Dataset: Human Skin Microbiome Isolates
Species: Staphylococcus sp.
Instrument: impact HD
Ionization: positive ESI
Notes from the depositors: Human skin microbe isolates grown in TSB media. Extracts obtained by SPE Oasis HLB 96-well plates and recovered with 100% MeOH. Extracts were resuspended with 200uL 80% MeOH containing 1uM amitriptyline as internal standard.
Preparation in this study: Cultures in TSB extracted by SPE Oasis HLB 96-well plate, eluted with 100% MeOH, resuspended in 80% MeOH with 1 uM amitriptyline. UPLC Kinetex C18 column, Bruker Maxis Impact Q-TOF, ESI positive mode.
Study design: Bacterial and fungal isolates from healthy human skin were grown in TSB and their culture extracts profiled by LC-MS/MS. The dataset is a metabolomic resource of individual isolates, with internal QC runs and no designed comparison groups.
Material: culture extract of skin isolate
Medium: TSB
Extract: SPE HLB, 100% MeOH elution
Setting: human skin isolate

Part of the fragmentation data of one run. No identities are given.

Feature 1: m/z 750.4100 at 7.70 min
```text
- 693.3519 (2.26)
- 709.3829 (100.00)
- 710.3841 (45.09)
- 711.3828 (54.00)
- 712.3847 (25.02)
```

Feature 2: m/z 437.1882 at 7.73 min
```text
- 86.0597 (4.39)
- 183.1257 (6.52)
- 184.8669 (5.92)
- 239.0886 (4.59)
- 267.0956 (5.79)
- 435.2203 (5.46)
- 435.2606 (7.59)
- 437.1880 (100.00)
```

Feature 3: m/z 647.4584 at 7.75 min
```text
- 147.0905 (6.25)
- 189.1423 (4.47)
- 194.9819 (4.78)
- 244.1115 (3.63)
- 291.1072 (6.16)
- 347.1688 (20.03)
- 441.2830 (12.63)
- 442.2897 (3.66)
- 591.3937 (6.19)
- 647.4575 (100.00)
```

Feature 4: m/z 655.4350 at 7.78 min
```text
- 147.0496 (8.87)
- 169.1075 (9.89)
- 244.1125 (40.55)
- 269.2302 (7.87)
- 297.2676 (19.78)
- 445.2656 (30.32)
- 446.2707 (14.87)
- 460.2924 (100.00)
- 461.2949 (39.06)
- 655.4329 (92.48)
```

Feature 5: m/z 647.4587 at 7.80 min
```text
- 147.0913 (9.32)
- 189.1415 (5.27)
- 244.1122 (7.28)
- 291.1017 (16.27)
- 347.1687 (20.12)
- 348.1690 (8.23)
- 385.2200 (4.31)
- 441.2857 (18.97)
- 442.2963 (4.84)
- 647.4589 (100.00)
```

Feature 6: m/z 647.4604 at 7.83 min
```text
- 147.0891 (11.06)
- 189.1414 (4.11)
- 291.1050 (6.34)
- 347.1686 (15.95)
- 348.1700 (3.27)
- 403.2357 (4.09)
- 441.2872 (21.66)
- 591.3970 (3.11)
- 608.4201 (3.53)
- 647.4603 (100.00)
```

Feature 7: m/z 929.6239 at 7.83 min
```text
- 300.2524 (1.24)
- 342.3015 (1.21)
- 566.5146 (1.50)
- 617.3157 (1.90)
- 645.3443 (3.69)
- 687.3848 (3.07)
- 688.3856 (1.36)
- 929.6231 (100.00)
```

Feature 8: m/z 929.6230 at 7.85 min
```text
- 107.9342 (1.65)
- 341.2927 (1.65)
- 617.3168 (2.91)
- 645.3445 (7.92)
- 646.3419 (2.04)
- 647.3496 (1.62)
- 687.3991 (4.32)
- 929.6231 (100.00)
```

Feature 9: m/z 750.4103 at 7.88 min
```text
- 709.3826 (100.00)
- 710.3851 (46.14)
- 711.3820 (51.86)
- 712.3845 (21.07)
- 713.3889 (4.55)
```

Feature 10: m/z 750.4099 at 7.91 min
```text
- 693.3500 (2.74)
- 709.3825 (100.00)
- 710.3861 (47.34)
- 711.3824 (52.15)
- 712.3845 (22.66)
- 713.3874 (3.54)
```

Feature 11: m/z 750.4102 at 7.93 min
```text
- 693.3506 (2.65)
- 709.3827 (100.00)
- 710.3853 (47.66)
- 711.3823 (57.67)
- 712.3844 (23.68)
- 713.3879 (3.12)
```

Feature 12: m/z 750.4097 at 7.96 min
```text
- 693.3510 (2.69)
- 709.3818 (100.00)
- 710.3860 (50.63)
- 711.3818 (54.30)
- 712.3854 (22.02)
- 713.3857 (2.35)
```

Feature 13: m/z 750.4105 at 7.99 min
```text
- 283.2499 (3.74)
- 311.2805 (3.41)
- 693.3550 (3.32)
- 709.3820 (100.00)
- 710.3871 (50.63)
- 711.3817 (55.27)
- 712.3849 (20.08)
- 713.3860 (3.93)
```

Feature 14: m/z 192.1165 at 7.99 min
```text
- 77.0002 (3.77)
- 79.0163 (10.60)
- 91.0182 (3.73)
- 103.0218 (20.80)
- 105.0373 (100.00)
- 106.0408 (4.62)
- 107.0204 (3.18)
- 135.0164 (3.09)
```

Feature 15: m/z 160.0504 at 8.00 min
```text
- 105.0363 (6.45)
- 115.0233 (30.96)
- 117.0267 (15.31)
- 128.0193 (5.44)
- 130.0363 (100.00)
- 131.0393 (7.86)
- 132.0529 (24.65)
- 142.0366 (10.28)
- 143.0445 (33.45)
- 160.0505 (29.88)
```

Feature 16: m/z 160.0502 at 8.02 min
```text
- 115.0237 (13.85)
- 116.0230 (5.10)
- 117.0259 (17.53)
- 130.0358 (100.00)
- 131.0413 (18.64)
- 132.0517 (25.93)
- 143.0454 (17.59)
- 158.0332 (9.08)
- 160.0492 (37.28)
```

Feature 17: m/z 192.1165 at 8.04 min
```text
- 77.0004 (7.19)
- 79.0165 (15.67)
- 91.0196 (3.17)
- 103.0215 (16.83)
- 104.0264 (4.46)
- 105.0374 (100.00)
- 106.0410 (3.48)
- 107.0199 (3.79)
- 135.0173 (3.97)
```

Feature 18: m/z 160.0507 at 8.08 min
```text
- 105.0366 (5.62)
- 115.0230 (16.63)
- 117.0258 (13.46)
- 130.0367 (100.00)
- 131.0391 (10.22)
- 132.0523 (27.78)
- 140.0239 (5.69)
- 143.0467 (32.40)
- 160.0506 (24.69)
```

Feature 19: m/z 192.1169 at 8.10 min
```text
- 77.0025 (5.50)
- 79.0166 (12.04)
- 80.9989 (2.39)
- 91.0185 (3.29)
- 103.0234 (10.17)
- 105.0373 (100.00)
- 106.0405 (3.81)
- 135.0179 (2.42)
```

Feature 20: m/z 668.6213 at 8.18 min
```text
- 158.9402 (4.03)
- 226.9335 (8.69)
- 283.2488 (100.00)
- 284.2495 (21.01)
- 309.2700 (4.14)
- 311.2834 (97.12)
- 312.2845 (18.71)
- 473.2726 (12.94)
- 666.5999 (3.98)
- 668.6204 (28.64)
```

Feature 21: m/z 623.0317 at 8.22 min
```text
- 393.9617 (30.13)
- 413.9715 (12.11)
- 415.9672 (12.84)
- 455.9846 (28.75)
- 475.9927 (22.10)
- 477.9856 (39.08)
- 540.0028 (100.00)
- 541.0104 (11.78)
- 558.0159 (40.47)
- 623.0319 (86.26)
```

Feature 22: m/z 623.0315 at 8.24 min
```text
- 393.9623 (23.00)
- 413.9674 (13.58)
- 415.9666 (18.60)
- 455.9814 (16.48)
- 475.9898 (18.93)
- 477.9842 (36.62)
- 540.0036 (100.00)
- 541.0049 (12.78)
- 558.0154 (26.40)
- 623.0308 (75.64)
```

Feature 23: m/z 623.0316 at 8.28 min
```text
- 393.9636 (19.97)
- 413.9717 (13.99)
- 415.9638 (13.93)
- 455.9828 (14.74)
- 475.9900 (19.54)
- 477.9846 (37.05)
- 540.0038 (100.00)
- 541.0092 (11.00)
- 558.0137 (33.02)
- 623.0317 (72.36)
```

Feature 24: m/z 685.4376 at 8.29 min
```text
- 685.4370 (100.00)
```

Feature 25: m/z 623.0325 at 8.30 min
```text
- 331.9421 (11.72)
- 393.9643 (19.26)
- 413.9699 (15.03)
- 415.9677 (10.08)
- 455.9808 (22.63)
- 475.9884 (26.72)
- 477.9850 (35.32)
- 540.0040 (100.00)
- 558.0152 (36.76)
- 623.0319 (83.81)
```

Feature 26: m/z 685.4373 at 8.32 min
```text
- 685.4366 (100.00)
```

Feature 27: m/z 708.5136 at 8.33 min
```text
- 439.1955 (17.68)
- 495.2623 (88.43)
- 496.2659 (25.22)
- 551.3265 (100.00)
- 552.3303 (39.28)
- 607.3901 (86.18)
- 608.3942 (37.79)
- 609.3973 (9.55)
- 663.4552 (65.14)
- 664.4581 (31.81)
```

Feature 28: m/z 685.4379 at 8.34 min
```text
- 685.4374 (100.00)
```

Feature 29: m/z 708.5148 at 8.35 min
```text
- 439.1985 (21.34)
- 495.2627 (85.69)
- 496.2684 (35.06)
- 551.3262 (100.00)
- 552.3285 (35.99)
- 607.3912 (80.47)
- 608.3942 (46.29)
- 609.3974 (11.81)
- 663.4561 (60.94)
- 664.4581 (32.89)
```

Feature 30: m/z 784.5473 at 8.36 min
```text
- 105.0373 (100.00)
- 122.0664 (99.12)
- 124.0573 (42.48)
- 495.2627 (52.39)
- 551.3270 (55.96)
- 552.3317 (17.79)
- 607.3895 (63.96)
- 608.3926 (30.52)
- 663.4541 (56.64)
- 664.4605 (23.38)
```

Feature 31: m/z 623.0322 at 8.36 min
```text
- 331.9474 (12.60)
- 393.9646 (26.54)
- 415.9662 (14.39)
- 455.9805 (19.74)
- 475.9889 (19.12)
- 477.9863 (42.10)
- 540.0043 (100.00)
- 541.0103 (12.88)
- 558.0158 (33.38)
- 623.0330 (90.15)
```

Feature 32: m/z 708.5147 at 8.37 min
```text
- 439.1973 (16.77)
- 495.2620 (98.34)
- 496.2670 (24.40)
- 551.3270 (100.00)
- 552.3299 (39.82)
- 607.3901 (87.84)
- 608.3931 (42.07)
- 609.3939 (12.21)
- 663.4548 (60.94)
- 664.4589 (33.64)
```

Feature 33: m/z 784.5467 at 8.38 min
```text
- 105.0374 (82.32)
- 122.0668 (100.00)
- 124.0576 (45.34)
- 495.2625 (38.33)
- 551.3273 (56.20)
- 552.3312 (19.86)
- 607.3924 (60.25)
- 608.3945 (33.30)
- 663.4550 (49.63)
- 664.4572 (22.30)
```

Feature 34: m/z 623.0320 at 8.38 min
```text
- 331.9446 (16.16)
- 393.9625 (17.35)
- 413.9726 (12.66)
- 415.9656 (12.49)
- 455.9831 (21.74)
- 475.9935 (29.04)
- 477.9842 (40.70)
- 540.0047 (100.00)
- 558.0162 (34.14)
- 623.0333 (77.66)
```

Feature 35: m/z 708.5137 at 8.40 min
```text
- 439.1977 (18.81)
- 495.2622 (95.90)
- 496.2654 (28.00)
- 551.3268 (99.90)
- 552.3281 (34.16)
- 553.3383 (10.16)
- 607.3904 (100.00)
- 608.3940 (43.73)
- 663.4539 (66.41)
- 664.4581 (37.30)
```

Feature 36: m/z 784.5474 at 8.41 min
```text
- 105.0370 (100.00)
- 122.0663 (96.24)
- 124.0576 (50.88)
- 495.2623 (43.24)
- 551.3256 (59.67)
- 552.3314 (20.63)
- 607.3932 (63.18)
- 608.3962 (24.32)
- 663.4539 (44.70)
- 664.4587 (27.00)
```

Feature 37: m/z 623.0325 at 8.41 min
```text
- 331.9447 (11.54)
- 393.9643 (25.48)
- 413.9673 (16.79)
- 415.9664 (11.56)
- 455.9802 (12.92)
- 475.9876 (20.68)
- 477.9843 (42.19)
- 540.0026 (100.00)
- 558.0148 (33.49)
- 623.0325 (75.40)
```

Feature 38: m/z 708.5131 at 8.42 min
```text
- 439.1972 (21.29)
- 495.2621 (99.80)
- 496.2661 (29.30)
- 551.3254 (100.00)
- 552.3305 (41.87)
- 553.3367 (10.24)
- 607.3904 (89.99)
- 608.3912 (36.01)
- 663.4537 (62.65)
- 664.4585 (36.33)
```

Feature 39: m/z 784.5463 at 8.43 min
```text
- 105.0372 (100.00)
- 122.0662 (99.71)
- 124.0572 (63.72)
- 495.2624 (40.99)
- 551.3266 (56.20)
- 552.3276 (21.81)
- 607.3904 (73.83)
- 608.3934 (27.73)
- 663.4545 (49.12)
- 664.4583 (26.20)
```

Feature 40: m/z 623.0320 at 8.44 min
```text
- 331.9415 (17.14)
- 351.9505 (13.55)
- 393.9602 (15.51)
- 413.9730 (20.02)
- 455.9813 (24.69)
- 475.9872 (24.47)
- 477.9842 (33.76)
- 540.0029 (100.00)
- 558.0153 (27.77)
- 623.0314 (78.97)
```

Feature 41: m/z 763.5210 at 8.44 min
```text
- 101.0377 (100.00)
- 102.0412 (11.10)
- 102.0952 (6.38)
- 198.9526 (7.45)
- 495.2589 (7.08)
- 551.3282 (17.26)
- 552.3221 (3.92)
- 607.3958 (12.98)
- 608.4059 (4.45)
- 663.4653 (4.29)
```

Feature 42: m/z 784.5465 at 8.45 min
```text
- 105.0375 (98.97)
- 122.0667 (100.00)
- 124.0572 (63.53)
- 495.2635 (46.78)
- 551.3278 (55.91)
- 552.3312 (19.40)
- 607.3904 (63.92)
- 608.3987 (25.15)
- 663.4534 (44.38)
- 664.4586 (21.14)
```

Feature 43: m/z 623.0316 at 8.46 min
```text
- 331.9402 (12.11)
- 393.9594 (20.12)
- 413.9722 (11.45)
- 415.9656 (11.66)
- 455.9814 (24.98)
- 475.9885 (14.94)
- 477.9846 (30.53)
- 540.0054 (100.00)
- 558.0164 (26.60)
- 623.0321 (70.85)
```

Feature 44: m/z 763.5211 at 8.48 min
```text
- 101.0375 (100.00)
- 102.0963 (5.93)
- 198.9534 (9.12)
- 495.2592 (11.72)
- 551.3220 (14.65)
- 607.3866 (21.11)
- 608.3951 (5.79)
- 663.4548 (5.06)
- 664.4563 (4.66)
- 761.5256 (6.19)
```

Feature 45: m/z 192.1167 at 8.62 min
```text
- 79.0168 (19.19)
- 103.0207 (28.30)
- 105.0373 (100.00)
- 106.0409 (4.37)
```

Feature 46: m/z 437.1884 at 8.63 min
```text
- 90.9410 (5.09)
- 435.2679 (8.19)
- 437.1895 (100.00)
```

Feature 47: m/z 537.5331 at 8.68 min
```text
- 90.9421 (3.43)
- 158.9372 (4.58)
- 256.2479 (5.79)
- 281.2792 (12.50)
- 282.2651 (100.00)
- 283.2688 (21.91)
- 284.2722 (4.20)
- 299.2911 (13.71)
- 300.2964 (6.28)
- 311.2823 (3.78)
```

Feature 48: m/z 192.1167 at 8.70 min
```text
- 79.0166 (17.99)
- 95.0138 (5.16)
- 103.0205 (26.27)
- 105.0373 (100.00)
- 106.0404 (9.72)
```

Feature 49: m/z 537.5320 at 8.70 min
```text
- 90.9421 (3.31)
- 105.0374 (4.21)
- 158.9383 (4.65)
- 256.2454 (5.53)
- 281.2813 (17.32)
- 282.2650 (100.00)
- 283.2686 (21.07)
- 284.2788 (6.87)
- 299.2921 (10.46)
- 311.2822 (10.52)
```

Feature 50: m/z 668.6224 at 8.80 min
```text
- 158.9410 (5.95)
- 226.9333 (10.89)
- 283.2492 (100.00)
- 284.2533 (14.92)
- 285.2603 (5.71)
- 309.2669 (6.81)
- 311.2827 (91.65)
- 312.2871 (27.95)
- 473.2708 (9.35)
- 668.6193 (24.56)
```

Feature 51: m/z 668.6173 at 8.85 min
```text
- 158.9384 (4.23)
- 207.9416 (4.42)
- 226.9328 (23.61)
- 283.2484 (100.00)
- 284.2526 (19.67)
- 297.2627 (4.28)
- 311.2825 (94.19)
- 312.2876 (16.78)
- 473.2683 (9.61)
- 668.6165 (26.20)
```

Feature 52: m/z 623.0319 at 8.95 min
```text
- 393.9651 (19.63)
- 413.9717 (20.54)
- 415.9664 (13.19)
- 455.9801 (26.36)
- 475.9897 (23.98)
- 477.9855 (33.37)
- 540.0031 (100.00)
- 541.0074 (17.42)
- 558.0156 (39.03)
- 623.0311 (77.38)
```

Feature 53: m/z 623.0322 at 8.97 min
```text
- 331.9448 (11.14)
- 393.9642 (20.28)
- 413.9692 (19.18)
- 415.9689 (14.02)
- 455.9827 (19.80)
- 475.9894 (25.08)
- 477.9831 (48.51)
- 540.0036 (94.56)
- 558.0193 (30.68)
- 623.0319 (100.00)
```

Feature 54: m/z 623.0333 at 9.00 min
```text
- 331.9421 (14.90)
- 351.9506 (12.33)
- 393.9635 (24.65)
- 415.9657 (18.09)
- 455.9819 (27.29)
- 475.9895 (26.88)
- 477.9861 (31.53)
- 540.0031 (100.00)
- 558.0133 (29.75)
- 623.0333 (75.97)
```

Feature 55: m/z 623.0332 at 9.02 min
```text
- 331.9414 (14.87)
- 393.9637 (21.05)
- 413.9708 (13.65)
- 415.9676 (13.73)
- 455.9822 (18.09)
- 475.9902 (24.96)
- 477.9866 (33.77)
- 540.0039 (100.00)
- 558.0165 (27.84)
- 623.0311 (73.97)
```

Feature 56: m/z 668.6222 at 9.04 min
```text
- 158.9387 (15.15)
- 226.9339 (10.55)
- 229.1344 (3.79)
- 283.2487 (100.00)
- 284.2522 (16.35)
- 309.2629 (5.13)
- 311.2816 (74.90)
- 312.2875 (19.27)
- 473.2726 (6.14)
- 668.6166 (26.27)
```

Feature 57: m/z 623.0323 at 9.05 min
```text
- 331.9422 (13.91)
- 393.9630 (30.17)
- 413.9723 (13.17)
- 415.9669 (14.32)
- 455.9857 (23.54)
- 475.9895 (31.84)
- 477.9853 (39.27)
- 540.0037 (100.00)
- 558.0154 (28.23)
- 623.0314 (72.08)
```

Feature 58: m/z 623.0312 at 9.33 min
```text
- 331.9424 (10.38)
- 393.9622 (25.94)
- 413.9703 (15.67)
- 415.9656 (14.16)
- 455.9835 (22.00)
- 475.9883 (21.68)
- 477.9842 (41.84)
- 540.0030 (100.00)
- 558.0139 (31.98)
- 623.0317 (81.45)
```

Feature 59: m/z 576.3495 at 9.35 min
```text
- 110.0399 (39.43)
- 116.0393 (14.97)
- 178.1111 (22.92)
- 183.1267 (72.75)
- 211.1244 (73.05)
- 223.1366 (100.00)
- 224.1392 (16.74)
- 251.1326 (71.44)
- 326.1958 (30.22)
- 576.3448 (13.81)
```

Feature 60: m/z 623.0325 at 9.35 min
```text
- 331.9441 (12.33)
- 393.9631 (24.41)
- 413.9704 (15.22)
- 415.9660 (13.39)
- 455.9808 (19.45)
- 475.9901 (20.19)
- 477.9850 (39.21)
- 540.0031 (100.00)
- 558.0151 (33.08)
- 623.0317 (78.34)
```

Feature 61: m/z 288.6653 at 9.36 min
```text
- 70.0268 (18.44)
- 86.0610 (12.07)
- 110.0394 (100.00)
- 111.0416 (7.97)
- 116.0400 (36.60)
- 178.1109 (37.55)
- 179.1140 (7.07)
- 206.1075 (5.46)
- 223.1359 (55.52)
- 251.1350 (26.61)
```

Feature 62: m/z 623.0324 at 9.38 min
```text
- 331.9420 (13.77)
- 393.9643 (23.73)
- 413.9704 (15.66)
- 415.9665 (16.07)
- 455.9829 (17.29)
- 475.9905 (19.13)
- 477.9845 (42.91)
- 540.0041 (100.00)
- 558.0156 (33.54)
- 623.0311 (73.77)
```

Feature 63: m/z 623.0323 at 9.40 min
```text
- 351.9503 (11.89)
- 393.9630 (23.76)
- 413.9713 (16.22)
- 415.9661 (15.25)
- 455.9827 (21.51)
- 475.9889 (23.93)
- 477.9853 (36.36)
- 540.0033 (100.00)
- 558.0162 (33.20)
- 623.0311 (72.98)
```

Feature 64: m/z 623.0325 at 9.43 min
```text
- 331.9423 (14.54)
- 393.9629 (23.90)
- 413.9691 (15.08)
- 415.9662 (17.50)
- 455.9819 (20.75)
- 475.9893 (25.47)
- 477.9846 (39.95)
- 540.0040 (100.00)
- 558.0144 (32.20)
- 623.0315 (73.84)
```

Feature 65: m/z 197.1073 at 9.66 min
```text
- 70.0261 (34.33)
- 72.8989 (17.40)
- 98.0259 (30.25)
- 124.0818 (36.33)
- 132.9289 (59.91)
- 150.9428 (56.20)
- 153.0402 (19.30)
- 154.0468 (100.00)
- 169.1091 (18.66)
- 197.1064 (29.57)
```

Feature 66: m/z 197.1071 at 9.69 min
```text
- 70.0262 (51.17)
- 72.8988 (22.16)
- 98.0270 (49.49)
- 124.0835 (42.26)
- 132.9297 (73.49)
- 142.9267 (21.34)
- 150.9419 (62.60)
- 154.0472 (100.00)
- 169.1084 (36.33)
- 197.1059 (35.91)
```

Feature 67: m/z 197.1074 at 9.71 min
```text
- 70.0273 (38.50)
- 72.0421 (20.68)
- 72.8984 (21.52)
- 98.0269 (18.33)
- 124.0821 (51.86)
- 132.9299 (67.68)
- 150.9418 (63.92)
- 154.0470 (100.00)
- 169.1092 (36.62)
- 197.1076 (37.13)
```

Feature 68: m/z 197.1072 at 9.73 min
```text
- 70.0270 (39.33)
- 72.8985 (11.87)
- 98.0265 (57.52)
- 100.0423 (12.55)
- 124.0827 (44.17)
- 132.9301 (47.36)
- 150.9428 (46.46)
- 154.0474 (100.00)
- 169.1095 (30.74)
- 197.1061 (27.47)
```

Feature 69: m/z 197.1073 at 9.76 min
```text
- 70.0265 (39.87)
- 72.0416 (18.64)
- 98.0263 (44.17)
- 124.0821 (39.58)
- 132.9293 (48.17)
- 150.9426 (42.70)
- 153.0401 (18.88)
- 154.0476 (100.00)
- 169.1094 (39.48)
- 197.1063 (40.94)
```

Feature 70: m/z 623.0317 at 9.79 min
```text
- 331.9438 (12.12)
- 393.9628 (20.06)
- 413.9711 (15.22)
- 415.9664 (13.14)
- 455.9839 (18.22)
- 475.9897 (20.95)
- 477.9849 (35.45)
- 540.0035 (100.00)
- 558.0153 (31.27)
- 623.0315 (86.32)
```

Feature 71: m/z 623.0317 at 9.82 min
```text
- 331.9425 (12.47)
- 393.9624 (22.35)
- 413.9704 (15.11)
- 415.9657 (13.31)
- 455.9826 (18.89)
- 475.9891 (21.12)
- 477.9850 (36.32)
- 540.0036 (100.00)
- 558.0150 (33.89)
- 623.0316 (83.66)
```

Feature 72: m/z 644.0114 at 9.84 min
```text
- 84.0441 (5.55)
- 129.0761 (8.33)
- 183.1261 (5.80)
- 211.1251 (13.88)
- 244.1118 (6.61)
- 489.7726 (5.71)
- 622.0300 (23.35)
- 644.0092 (100.00)
```

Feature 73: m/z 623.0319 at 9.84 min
```text
- 331.9426 (11.33)
- 393.9624 (19.87)
- 413.9710 (12.65)
- 415.9655 (16.06)
- 455.9815 (19.50)
- 475.9893 (22.63)
- 477.9847 (37.41)
- 540.0035 (100.00)
- 558.0143 (33.61)
- 623.0310 (83.76)
```

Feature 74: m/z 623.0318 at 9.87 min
```text
- 331.9423 (12.13)
- 393.9633 (24.66)
- 413.9698 (14.21)
- 415.9655 (13.11)
- 455.9825 (20.92)
- 475.9894 (22.12)
- 477.9843 (36.91)
- 540.0037 (100.00)
- 558.0154 (34.43)
- 623.0311 (83.53)
```

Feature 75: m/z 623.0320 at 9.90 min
```text
- 331.9423 (12.31)
- 393.9626 (24.51)
- 413.9691 (13.82)
- 415.9645 (13.31)
- 455.9820 (19.19)
- 475.9886 (23.09)
- 477.9848 (40.19)
- 540.0040 (100.00)
- 558.0147 (33.27)
- 623.0318 (84.96)
```

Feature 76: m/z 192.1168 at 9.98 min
```text
- 72.8985 (10.54)
- 79.0174 (15.14)
- 90.9138 (7.94)
- 98.9408 (8.12)
- 103.0210 (24.98)
- 105.0371 (100.00)
- 106.0406 (7.01)
- 130.9738 (7.66)
- 146.9473 (5.25)
- 164.9586 (8.07)
```

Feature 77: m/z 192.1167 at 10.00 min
```text
- 70.9211 (5.51)
- 72.8990 (7.87)
- 79.0170 (15.88)
- 98.9412 (8.14)
- 102.9152 (6.79)
- 103.0203 (18.71)
- 105.0371 (100.00)
- 106.0395 (6.29)
- 148.9854 (4.86)
- 164.9613 (5.14)
```
